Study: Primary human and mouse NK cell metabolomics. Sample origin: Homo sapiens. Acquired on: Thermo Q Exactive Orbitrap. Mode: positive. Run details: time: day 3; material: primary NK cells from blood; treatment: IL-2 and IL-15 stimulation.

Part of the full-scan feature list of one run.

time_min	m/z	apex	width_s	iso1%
18.28	128.958	3.5e3	31	-
18.28	202.918	3.4e3	21	-
18.34	101.071	3.6e3	76	-
18.46	314.049	3.1e3	42	-
18.52	442.265	3.3e3	32	-
18.52	464.842	3.2e3	25	-
18.57	253.132	4.1e3	28	-
18.64	271.143	1.1e5	45	9
18.64	141.127	2.8e3	28	-
18.64	311.944	2.8e3	28	-
18.69	227.117	3.9e3	28	-
18.69	118.069	2.5e3	28	-
18.75	182.117	2.9e3	38	-
18.75	314.146	2.8e3	42	-
18.81	294.905	2.9e3	45	-
18.99	143.039	8.0e4	14	-
18.99	188.175	5.4e3	69	-
18.99	153.066	4.8e3	295	-
18.99	421.172	4.0e3	38	-
18.99	137.071	3.9e3	267	-
18.99	136.112	3.4e3	100	-
18.99	327.007	3.0e3	45	-
19.04	119.082	4.0e3	207	-
19.04	100.112	3.9e3	100	-
19.04	83.086	3.7e3	96	-
19.10	213.094	3.0e4	38	-
19.10	159.008	3.9e3	106	-
19.10	244.190	3.9e3	65	-
19.10	194.137	3.0e3	38	-
19.10	123.007	2.8e3	45	-
19.15	422.864	5.5e3	323	-
19.15	178.986	4.0e3	27	-
19.15	170.081	3.9e3	98	-
19.15	229.199	3.5e3	31	-
19.15	139.982	3.4e3	44	-
19.15	240.918	3.3e3	69	-
19.21	187.107	5.9e3	265	-
19.21	198.123	5.5e3	417	-
19.21	224.127	4.7e3	204	-
19.21	148.097	3.8e3	34	-
19.21	393.285	3.7e3	131	-
19.21	76.076	3.6e3	110	-
19.21	391.283	3.5e3	56	-
19.21	130.933	3.5e3	31	-
19.21	236.946	3.0e3	31	-
19.27	250.050	1.0e5	261	-
19.27	212.114	8.0e3	61	-
19.27	212.127	6.5e3	75	-
19.27	197.008	4.9e3	86	-
19.27	194.098	2.8e3	31	-
19.32	202.918	4.0e3	61	-
19.32	144.102	3.6e3	55	-
19.32	228.232	3.6e3	41	-
19.32	138.066	3.5e3	51	-
19.32	197.117	2.8e3	38	-
19.38	123.040	1.0e5	221	-
19.38	406.188	6.3e3	160	-
19.38	120.081	5.5e3	427	-
19.38	354.210	4.4e3	82	-
19.38	225.123	4.2e3	143	-
19.38	219.971	3.5e3	27	-
19.38	153.102	3.2e3	120	-
19.44	203.052	3.0e4	392	-
19.44	139.018	2.3e4	436	-
19.44	119.090	1.1e4	431	-
19.44	360.863	7.0e3	265	-
19.44	234.089	6.1e3	24	-
19.44	124.112	5.8e3	258	-
19.44	228.123	5.1e3	262	-
19.44	193.002	4.7e3	246	-
19.44	139.988	4.4e3	202	-
19.44	302.868	3.8e3	37	-
19.44	344.886	3.4e3	31	-
19.44	230.916	3.4e3	27	-
19.44	198.007	3.2e3	38	-
19.49	131.118	3.4e3	20	-
19.49	89.071	3.4e3	138	-
19.49	300.922	3.4e3	44	-
19.55	356.005	4.4e3	110	-
19.55	366.868	4.1e3	31	-
19.55	398.871	3.6e3	31	-
19.61	143.039	8.8e4	37	-
19.61	297.925	3.6e3	44	-
19.66	156.990	8.6e3	379	-
19.66	274.164	3.8e3	34	-
19.66	438.840	3.7e3	75	-
19.66	212.130	3.6e3	34	-
19.66	264.159	3.6e3	99	-
19.72	115.954	4.9e3	389	-
19.72	213.112	4.8e3	237	-
19.72	135.080	4.7e3	340	-
19.72	156.110	3.6e3	44	-
19.78	212.078	1.0e4	34	-
19.78	93.070	5.0e3	346	-
19.78	583.274	3.9e3	78	-
19.78	421.173	3.6e3	34	-
19.84	88.076	8.3e4	68	-
19.84	251.054	7.8e3	234	-
19.84	234.088	5.6e3	30	-
19.84	314.049	4.3e3	44	-
19.84	146.165	3.3e3	20	-
19.89	144.043	5.7e3	251	-
19.89	378.874	5.6e3	330	-
19.89	391.283	3.6e3	75	-
19.89	168.102	3.3e3	27	-
19.95	137.984	8.8e3	393	-
19.95	212.072	5.7e3	54	-
19.95	601.285	4.9e3	187	-
19.95	218.954	4.1e3	102	-
19.95	231.134	3.5e3	37	-
19.95	219.989	3.2e3	14	-
20.01	124.041	1.4e4	406	-
20.01	300.896	9.4e3	365	-
20.01	252.048	8.8e3	224	-
20.01	298.921	7.0e3	372	-
20.01	112.076	6.7e3	20	-
20.01	446.167	6.5e3	163	-
20.01	234.089	6.1e3	54	-
20.01	418.854	4.5e3	102	-
20.01	156.981	4.3e3	48	-
20.01	105.074	4.1e3	107	-
20.01	116.107	3.9e3	130	-
20.01	97.040	3.3e3	20	-
20.01	87.056	3.3e3	44	-
20.06	165.067	8.9e3	261	-
20.06	221.017	3.4e3	30	-
20.06	319.929	2.8e3	17	-
20.11	139.086	3.8e3	71	-
20.17	212.108	2.3e4	250	-
20.17	112.076	6.3e3	44	-
20.17	127.039	5.9e3	416	-
20.17	148.097	3.9e3	44	-
20.17	100.112	3.7e3	37	-
20.23	212.087	6.4e4	109	-
20.23	234.064	5.6e3	143	-
20.23	246.133	3.6e3	78	-
20.23	211.108	3.3e3	24	-
20.23	188.092	3.3e3	24	-
20.23	133.086	3.2e3	37	-
20.23	329.004	2.9e3	24	-
20.29	143.039	9.1e4	92	-
20.29	445.164	3.4e4	180	-
20.29	259.962	6.5e3	240	-
20.29	378.902	4.4e3	171	-
20.29	236.946	4.3e3	41	-
20.29	234.133	4.1e3	78	-
20.29	218.138	3.8e3	44	-
20.29	155.081	3.7e3	168	-
20.29	334.910	3.7e3	41	-
20.29	294.056	3.6e3	37	-
20.29	144.031	3.4e3	65	-
20.35	213.094	3.7e4	17	-
20.35	179.064	7.0e3	430	-
20.35	180.044	6.4e3	197	-
20.35	212.119	6.1e3	78	-
20.35	200.128	4.7e3	276	-
20.40	164.067	7.7e4	416	-
20.40	212.078	1.5e4	162	-
20.40	362.897	9.7e3	386	-
20.40	351.937	8.4e3	209	-
20.40	297.959	7.4e3	320	-
20.40	336.905	5.6e3	244	-
20.40	212.067	5.1e3	41	-
20.40	178.986	3.7e3	68	-
20.45	80.050	7.7e3	430	-
20.45	177.127	4.3e3	143	-
20.45	261.159	3.4e3	37	-
20.45	158.117	3.4e3	31	-
20.45	163.079	3.2e3	17	-
20.51	140.070	5.6e3	423	-
20.51	187.096	3.9e3	149	-
20.51	393.285	3.7e3	68	-
20.57	215.102	7.3e3	241	-
20.57	297.925	4.1e3	162	-
20.57	256.058	3.8e3	55	-
20.57	169.133	3.6e3	44	-
20.57	168.102	3.4e3	27	-
20.63	88.076	7.8e4	34	-
20.63	219.983	1.2e4	251	-
20.63	176.092	7.5e3	268	-
20.63	203.956	6.1e3	386	-
20.63	212.061	5.8e3	210	-
20.63	195.982	4.2e3	143	-
20.69	79.022	7.7e4	195	-
20.69	656.251	8.0e3	112	-
20.69	212.129	5.8e3	44	-
20.69	137.025	3.8e3	126	-
20.69	136.112	3.8e3	81	-
20.69	83.086	3.7e3	64	-
20.74	212.115	8.6e3	186	-
20.74	180.002	5.9e3	220	-
20.74	238.954	4.9e3	281	-
20.74	145.049	4.0e3	37	-
20.74	228.933	3.7e3	37	-
20.80	114.055	9.8e3	430	-
20.80	144.993	9.5e3	251	-
20.80	212.126	6.0e3	48	-
20.80	433.330	5.8e3	417	-
20.80	100.112	3.8e3	54	-
20.80	340.881	3.7e3	45	-
20.80	87.056	3.6e3	44	-
20.86	82.538	7.7e3	279	-
20.86	212.121	5.3e3	101	-
20.86	354.210	4.8e3	122	-
20.86	212.139	4.5e3	64	-
20.86	319.929	3.9e3	61	-
20.86	131.118	3.9e3	71	-
20.86	119.082	3.4e3	68	-
20.91	212.164	5.7e3	108	-
20.91	155.070	4.8e3	417	-
20.91	129.957	3.8e3	38	-
20.97	122.006	1.9e4	396	-
20.97	178.956	1.6e4	268	-
20.97	212.072	6.5e3	54	-
20.97	356.005	4.9e3	64	-
20.97	242.914	4.4e3	38	-
20.97	366.868	4.3e3	24	-
20.97	273.120	3.8e3	75	-
21.02	358.887	5.1e3	227	-
21.02	85.029	4.7e3	410	-
21.02	236.946	4.5e3	121	-
21.02	126.066	4.5e3	304	-
21.02	127.017	4.0e3	31	-
21.02	421.173	3.8e3	27	-
21.02	193.158	3.6e3	34	-
21.02	376.258	2.7e3	20	-
21.08	168.044	7.2e3	213	-
21.08	112.076	7.0e3	27	-
21.08	198.079	5.6e3	244	-
21.08	218.110	4.1e3	278	-
21.08	136.105	4.0e3	138	-
21.08	137.060	3.5e3	27	-
21.08	198.007	3.4e3	17	-
21.08	133.086	3.3e3	27	-
21.14	198.962	2.0e4	361	-
21.14	125.038	1.6e4	416	-
21.14	258.928	1.1e4	247	-
21.14	170.081	4.5e3	131	-
21.14	126.020	4.3e3	17	-
21.14	438.840	3.7e3	44	-
21.14	244.133	3.5e3	44	-
21.20	120.024	6.2e4	351	-
21.20	115.964	1.7e4	493	-
21.20	314.179	3.7e3	48	-
21.20	89.071	3.7e3	122	-
21.20	199.144	3.1e3	20	-
21.25	212.111	1.2e4	257	-
21.25	160.003	8.0e3	118	-
21.25	254.063	5.8e3	203	-
21.25	156.981	3.6e3	24	-
21.25	300.910	3.1e3	24	-
21.31	212.084	6.4e4	263	-
21.31	165.091	4.4e3	351	-
21.31	188.092	4.4e3	115	-
21.31	178.986	4.2e3	34	-
21.31	162.045	4.0e3	68	-
21.31	231.134	3.8e3	68	-
21.31	182.117	3.6e3	54	-
21.37	141.066	6.3e3	423	-
21.37	148.097	5.0e3	37	-
21.37	158.969	4.9e3	193	-
21.37	250.994	4.7e3	223	-
21.37	92.071	4.0e3	71	-
21.37	96.045	3.9e3	58	-
21.37	218.138	3.8e3	41	-
21.42	197.017	1.9e4	250	-
21.42	169.133	4.5e3	27	-
21.42	416.870	4.0e3	20	-
21.42	143.048	3.4e3	91	-
21.48	274.943	3.1e4	302	-
21.48	145.019	2.3e4	272	-
21.48	198.001	2.0e4	345	-
21.48	84.012	8.9e3	393	-
21.48	114.955	7.9e3	186	-
21.48	196.080	7.8e3	254	-
21.48	124.044	6.3e3	252	-
21.48	378.900	4.7e3	58	-
21.48	143.070	4.6e3	261	-
21.48	235.169	3.6e3	44	-
21.48	139.086	3.6e3	27	-
21.48	156.003	3.4e3	37	-
21.48	450.010	3.1e3	17	-
21.53	174.001	2.8e4	240	-
21.53	273.959	1.5e4	244	-
21.53	83.015	7.5e3	389	-
21.53	338.894	5.7e3	240	-
21.53	202.918	3.2e3	58	-
21.53	123.007	2.8e3	23	-
21.59	96.958	1.6e4	396	-
21.59	99.971	1.5e4	286	-
21.59	199.996	8.2e3	247	-
21.59	215.973	3.6e3	34	-
21.59	293.934	3.4e3	27	-
21.59	97.029	3.2e3	60	-
21.65	143.039	9.0e4	37	-
21.65	88.076	7.6e4	44	-
21.65	102.013	5.9e4	180	-
21.65	233.967	3.0e4	253	-
21.65	155.990	2.5e4	260	-
21.65	182.024	1.6e4	258	-
21.65	423.182	1.2e4	159	-
21.65	117.960	7.4e3	400	-
21.65	278.927	6.5e3	251	-
21.65	145.028	5.0e3	121	-
21.65	156.945	4.2e3	54	-
21.65	198.007	3.4e3	40	-
21.65	137.025	3.3e3	24	-
21.70	123.040	1.1e5	212	-
21.70	119.040	4.3e4	256	-
21.70	212.117	7.2e3	24	-
21.70	219.971	5.7e3	189	-
21.70	152.070	5.4e3	410	-
21.70	292.141	4.5e3	58	-
21.70	137.071	3.9e3	81	-
21.70	334.910	3.8e3	27	-
21.70	206.025	3.7e3	64	-
21.70	421.173	2.9e3	24	-
21.76	166.064	1.3e4	261	-
21.76	274.994	5.4e3	162	-
21.76	203.184	5.2e3	427	-
21.76	167.047	5.0e3	265	-
21.76	134.954	4.9e3	108	-
21.76	141.127	3.8e3	44	-
21.76	136.112	3.2e3	37	-
21.82	203.993	1.4e4	216	-
21.82	257.967	8.9e3	221	-
21.82	337.939	4.8e3	64	-
21.82	234.064	4.4e3	84	-
21.82	155.081	4.0e3	84	-
21.82	210.113	3.9e3	54	-
21.87	237.980	5.8e3	237	-
21.87	294.056	4.2e3	98	-
21.87	195.982	4.1e3	64	-
21.87	294.880	3.6e3	94	-
21.87	235.075	3.1e3	54	-
21.92	142.005	8.0e3	248	-
21.92	178.014	6.3e3	115	-
21.92	197.008	6.2e3	182	-
21.92	134.081	3.7e3	53	-
21.98	212.103	5.1e4	270	7
21.98	125.020	2.3e4	268	-
21.98	155.982	7.7e3	244	-
21.98	102.022	6.5e3	227	-
21.98	156.974	5.8e3	196	-
21.98	334.872	5.0e3	244	-
21.98	264.159	4.8e3	111	-
21.98	261.159	3.7e3	27	-
21.98	167.081	3.6e3	71	-
21.98	232.117	3.0e3	24	-
22.04	102.013	5.5e4	50	-
22.04	82.014	5.2e4	406	-
22.04	97.992	3.1e4	420	-
22.04	256.933	1.5e4	273	-
22.04	178.969	8.2e3	193	-
22.04	112.076	7.6e3	81	-
22.04	181.031	5.9e3	258	-
22.04	163.033	5.8e3	265	-
22.04	87.045	5.0e3	424	-
22.04	171.101	4.5e3	50	-
22.04	225.123	4.4e3	87	-
22.04	76.076	4.2e3	166	-
22.04	216.953	4.1e3	135	-
22.04	165.070	4.1e3	251	-
22.04	80.980	3.7e3	111	-
22.09	79.022	8.0e4	54	-
22.09	88.076	7.1e4	30	7
22.09	212.127	6.7e3	97	-
22.09	126.020	5.1e3	77	-
22.09	238.941	4.7e3	145	-
22.09	174.985	4.0e3	101	-
22.09	151.086	4.0e3	37	-
22.09	96.045	3.8e3	71	-
22.09	156.981	3.7e3	40	-
22.09	207.072	3.6e3	40	-
22.15	218.948	3.5e4	375	-
22.15	196.967	2.1e4	306	-
22.15	78.014	1.2e4	206	-
22.15	153.102	4.8e3	108	-
22.15	212.070	4.4e3	30	-
22.15	238.954	4.3e3	71	-
22.15	273.120	4.1e3	84	-
22.15	240.170	3.8e3	23	-
22.15	418.854	3.4e3	91	-
22.15	195.138	3.3e3	40	-
22.15	214.927	3.0e3	50	-
22.15	123.007	2.7e3	20	-
22.20	119.040	3.9e4	67	-
22.20	163.029	9.5e3	247	-
22.20	156.987	7.7e3	172	-
22.20	122.003	4.6e3	128	-
22.20	144.102	3.4e3	47	-
22.20	98.991	3.3e3	44	-
22.20	153.066	3.2e3	30	-
22.20	300.910	2.9e3	20	-
22.26	166.046	3.6e4	268	-
22.26	296.925	3.4e4	370	-
22.26	214.939	1.0e4	261	-
22.26	176.980	7.3e3	210	-
22.26	100.979	6.0e3	255	-
22.26	300.923	4.3e3	104	-
